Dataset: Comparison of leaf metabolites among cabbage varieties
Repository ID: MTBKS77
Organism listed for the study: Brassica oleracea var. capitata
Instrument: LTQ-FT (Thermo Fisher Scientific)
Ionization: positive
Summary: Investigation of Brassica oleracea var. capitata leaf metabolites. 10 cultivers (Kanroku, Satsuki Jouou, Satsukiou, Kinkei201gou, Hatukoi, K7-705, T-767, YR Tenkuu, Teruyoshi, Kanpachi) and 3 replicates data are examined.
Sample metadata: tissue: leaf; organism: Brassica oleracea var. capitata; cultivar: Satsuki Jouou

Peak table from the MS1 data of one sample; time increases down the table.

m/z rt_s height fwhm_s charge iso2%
235.181 293 3.7e5 8 1 -
1101.702 293 3.0e5 8 1 24
376.038 293 1.3e5 8 - -
309.004 293 1.1e5 8 1 -
810.377 293 1.1e5 8 2 -
540.614 293 8.4e4 6 3 -
818.417 293 7.6e4 8 2 -
267.951 293 7.6e4 8 - -
625.278 293 6.3e4 8 1 -
810.418 294 7.8e5 8 2 -
609.271 294 2.0e5 10 - -
378.036 294 1.3e5 6 1 27
308.005 294 8.5e4 6 1 72
609.271 307 1.7e5 8 - -
311.003 307 6.3e4 8 - -
308.001 311 9.9e5 10 1 -
311.995 311 2.6e5 9 - -
378.036 311 1.5e5 18 - -
311.001 311 1.4e5 10 - -
265.954 311 1.1e5 10 - -
540.948 311 9.9e4 12 - -
267.951 311 9.3e4 12 - -
236.184 311 7.7e4 20 - -
810.339 311 6.7e4 10 2 -
818.415 316 9.9e4 10 2 -
810.437 316 9.0e4 12 2 -
609.238 316 7.5e4 12 1 -
609.281 317 2.4e6 12 1 -
810.417 317 1.1e6 12 2 -
309.998 317 8.5e5 12 1 2
308.001 317 7.3e5 12 1 8
235.180 317 3.8e5 17 - -
810.376 317 1.4e5 10 2 -
810.400 317 1.4e5 12 2 -
1361.267 317 7.9e4 12 2 -
625.277 317 6.9e4 12 1 -
540.612 317 6.6e4 10 - -
308.002 325 1.9e5 11 - -
235.181 325 1.4e5 8 - -
810.399 329 1.5e5 6 - -
